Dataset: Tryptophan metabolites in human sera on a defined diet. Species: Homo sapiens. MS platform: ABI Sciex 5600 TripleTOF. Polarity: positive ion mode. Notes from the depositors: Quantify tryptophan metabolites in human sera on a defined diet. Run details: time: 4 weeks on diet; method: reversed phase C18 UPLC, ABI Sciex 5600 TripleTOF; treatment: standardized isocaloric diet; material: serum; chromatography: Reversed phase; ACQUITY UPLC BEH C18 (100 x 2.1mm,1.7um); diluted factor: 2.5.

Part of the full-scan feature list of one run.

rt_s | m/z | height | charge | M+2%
681 | 149.038 | 7.6e2 | - | -
681 | 412.336 | 7.0e2 | - | -
681 | 441.267 | 6.5e2 | - | -
681 | 389.302 | 6.1e2 | - | -
681 | 391.335 | 5.8e2 | - | -
681 | 173.097 | 5.7e2 | - | -
681 | 353.238 | 5.4e2 | - | -
681 | 367.342 | 4.9e2 | - | -
681 | 194.137 | 4.1e2 | - | -
681 | 281.205 | 3.9e2 | - | -
681 | 313.241 | 3.8e2 | - | -
681 | 299.173 | 3.8e2 | - | -
681 | 267.189 | 3.6e2 | - | -
681 | 269.207 | 3.5e2 | - | -
681 | 334.276 | 3.4e2 | - | -
681 | 185.136 | 3.3e2 | - | -
681 | 309.206 | 3.2e2 | - | -
681 | 179.163 | 3.2e2 | - | -
681 | 245.108 | 2.9e2 | - | -
681 | 393.348 | 2.9e2 | - | -
681 | 199.118 | 2.9e2 | - | -
681 | 90.514 | 2.8e2 | - | -
681 | 341.137 | 2.8e2 | - | -
681 | 293.171 | 2.7e2 | - | -
681 | 209.140 | 2.6e2 | - | -
681 | 161.149 | 2.6e2 | - | -
681 | 383.344 | 2.4e2 | - | -
681 | 172.995 | 2.3e2 | - | -
681 | 187.082 | 2.3e2 | - | -
681 | 155.099 | 2.3e2 | - | -
681 | 189.147 | 2.3e2 | - | -
681 | 251.195 | 2.2e2 | - | -
681 | 234.122 | 2.1e2 | - | -
681 | 332.262 | 2.1e2 | - | -
681 | 258.917 | 2.1e2 | - | -
681 | 188.074 | 2.0e2 | - | -
681 | 243.913 | 1.9e2 | - | -
681 | 234.011 | 1.9e2 | - | -
681 | 223.121 | 1.9e2 | - | -
681 | 258.128 | 1.9e2 | - | -
681 | 163.092 | 1.8e2 | - | -
681 | 355.151 | 1.8e2 | - | -
681 | 169.103 | 1.7e2 | - | -
681 | 221.139 | 1.6e2 | - | -
681 | 138.068 | 1.6e2 | - | -
681 | 261.140 | 1.5e2 | - | -
681 | 164.162 | 1.5e2 | - | -
681 | 172.011 | 1.5e2 | - | -
681 | 161.029 | 1.4e2 | - | -
681 | 83.945 | 1.4e2 | - | -
681 | 99.957 | 1.2e2 | - | -
681 | 195.142 | 1.1e2 | - | -
681 | 139.090 | 1.1e2 | - | -
681 | 125.998 | 1.1e2 | - | -
681 | 140.001 | 1.1e2 | - | -
681 | 100.942 | 1.0e2 | - | -
681 | 224.098 | 1.0e2 | - | -
683 | 239.154 | 7.4e2 | - | -
683 | 310.276 | 6.7e2 | - | -
683 | 126.976 | 6.0e2 | - | -
683 | 139.125 | 2.9e2 | - | -
683 | 343.254 | 2.6e2 | - | -
683 | 170.136 | 1.3e2 | - | -
683 | 215.115 | 9.8e1 | - | -
683 | 113.045 | 8.0e1 | - | -
683 | 110.019 | 7.7e1 | - | -
685 | 270.311 | 2.0e2 | - | -
685 | 135.094 | 1.6e2 | - | -
685 | 183.158 | 1.0e2 | - | -
685 | 278.282 | 1.0e2 | - | -
685 | 184.905 | 8.4e1 | - | -
688 | 291.196 | 1.4e2 | - | -
690 | 311.185 | 9.2e2 | - | -
690 | 214.114 | 2.5e2 | - | -
690 | 222.173 | 1.0e2 | - | -
692 | 445.299 | 4.4e2 | - | -
692 | 359.248 | 1.1e2 | - | -
692 | 149.110 | 6.8e1 | - | -
695 | 356.324 | 7.9e2 | - | -
697 | 210.115 | 1.9e2 | - | -
699 | 375.309 | 9.8e2 | 1 | -
699 | 353.325 | 6.3e2 | - | -
699 | 297.204 | 4.6e2 | - | -
702 | 310.276 | 9.1e2 | - | -
702 | 269.167 | 1.7e2 | - | -
702 | 387.286 | 1.3e2 | - | -
702 | 350.276 | 1.2e2 | - | -
702 | 138.989 | 1.1e2 | - | -
702 | 193.105 | 1.1e2 | - | -
702 | 97.108 | 9.0e1 | - | -
702 | 125.106 | 8.0e1 | - | -
702 | 198.172 | 7.0e1 | - | -
704 | 212.192 | 9.5e2 | - | -
704 | 153.143 | 8.1e2 | - | -
704 | 251.155 | 6.6e2 | - | -
704 | 135.131 | 3.6e2 | - | -
704 | 401.304 | 3.2e2 | - | -
704 | 273.288 | 3.0e2 | - | -
704 | 95.093 | 2.9e2 | - | -
704 | 236.967 | 1.7e2 | - | -
704 | 147.130 | 1.5e2 | - | -
704 | 151.163 | 1.4e2 | - | -
704 | 81.076 | 1.4e2 | - | -
704 | 172.010 | 7.9e1 | - | -
706 | 301.112 | 2.3e2 | - | -
706 | 133.113 | 1.2e2 | - | -
708 | 194.137 | 4.3e2 | - | -
708 | 292.225 | 4.3e2 | - | -
708 | 329.236 | 3.3e2 | - | -
708 | 297.296 | 1.6e2 | - | -
711 | 381.362 | 2.2e2 | - | -
711 | 357.321 | 1.8e2 | - | -
711 | 209.140 | 1.6e2 | - | -
711 | 115.086 | 1.3e2 | - | -
711 | 200.188 | 1.1e2 | - | -
711 | 165.108 | 1.1e2 | - | -
713 | 447.315 | 5.7e2 | - | -
713 | 386.187 | 5.6e2 | - | -
713 | 295.187 | 5.4e2 | - | -
713 | 371.230 | 4.1e2 | - | -
713 | 224.097 | 2.3e2 | - | -
713 | 333.268 | 1.9e2 | - | -
713 | 330.302 | 1.9e2 | - | -
713 | 265.211 | 1.4e2 | - | -
713 | 245.105 | 1.4e2 | - | -
715 | 383.251 | 1.0e3 | - | -
715 | 343.255 | 9.3e2 | 1 | -
715 | 253.210 | 7.4e2 | - | -
715 | 223.090 | 5.4e2 | - | -
715 | 139.125 | 5.2e2 | - | -
715 | 456.287 | 3.4e2 | - | -
715 | 332.261 | 2.9e2 | - | -
715 | 295.227 | 1.8e2 | - | -
715 | 477.356 | 1.6e2 | - | -
715 | 222.176 | 1.5e2 | - | -
715 | 329.198 | 1.4e2 | - | -
715 | 207.121 | 1.3e2 | - | -
715 | 210.137 | 1.2e2 | - | -
715 | 203.075 | 1.2e2 | - | -
715 | 330.306 | 1.0e2 | - | -
715 | 253.136 | 9.5e1 | - | -
718 | 264.224 | 1.0e3 | - | -
718 | 411.251 | 9.2e2 | - | -
718 | 211.156 | 6.7e2 | - | -
718 | 371.254 | 5.1e2 | - | -
718 | 236.194 | 3.6e2 | - | -
718 | 367.347 | 1.4e2 | - | -
718 | 327.119 | 1.2e2 | - | -
718 | 315.217 | 1.1e2 | - | -
718 | 353.361 | 1.1e2 | - | -
720 | 277.174 | 9.2e2 | - | -
720 | 262.210 | 6.1e2 | - | -
720 | 193.144 | 4.6e2 | - | -
720 | 195.160 | 4.1e2 | - | -
720 | 281.172 | 2.2e2 | - | -
720 | 349.224 | 1.9e2 | - | -
720 | 132.079 | 1.8e2 | - | -
720 | 367.220 | 1.7e2 | - | -
720 | 355.154 | 1.6e2 | - | -
720 | 268.133 | 1.6e2 | - | -
720 | 209.178 | 1.5e2 | - | -
720 | 371.364 | 1.4e2 | - | -
720 | 235.122 | 1.1e2 | - | -
720 | 409.274 | 9.3e1 | - | -
722 | 296.294 | 8.6e2 | - | -
722 | 299.177 | 7.5e2 | - | -
722 | 167.161 | 3.0e2 | - | -
722 | 300.181 | 2.9e2 | - | -
722 | 278.282 | 2.5e2 | - | -
722 | 247.160 | 2.0e2 | - | -
725 | 225.174 | 3.6e2 | - | -
725 | 199.116 | 2.0e2 | - | -
727 | 338.236 | 6.2e2 | - | -
727 | 275.219 | 3.9e2 | - | -
727 | 95.093 | 2.7e2 | - | -
727 | 149.110 | 2.6e2 | - | -
727 | 333.210 | 2.4e2 | - | -
727 | 273.201 | 2.3e2 | - | -
727 | 141.104 | 2.1e2 | - | -
727 | 111.054 | 1.4e2 | - | -
727 | 157.100 | 1.2e2 | - | -
731 | 221.179 | 5.9e2 | - | -
731 | 84.003 | 3.3e2 | - | -
731 | 369.239 | 3.2e2 | - | -
731 | 69.049 | 3.0e2 | - | -
731 | 392.335 | 2.4e2 | - | -
731 | 91.061 | 2.2e2 | - | -
731 | 328.289 | 2.0e2 | - | -
731 | 70.996 | 1.9e2 | - | -
731 | 113.070 | 1.8e2 | - | -
731 | 94.973 | 1.1e2 | - | -
731 | 129.065 | 1.1e2 | - | -
731 | 141.006 | 1.0e2 | - | -
734 | 98.969 | 9.2e2 | - | -
734 | 236.193 | 8.9e2 | - | -
734 | 191.128 | 8.9e2 | - | -
734 | 217.130 | 8.7e2 | - | -
734 | 447.352 | 8.3e2 | - | -
734 | 241.209 | 7.1e2 | - | -
734 | 126.972 | 7.0e2 | - | -
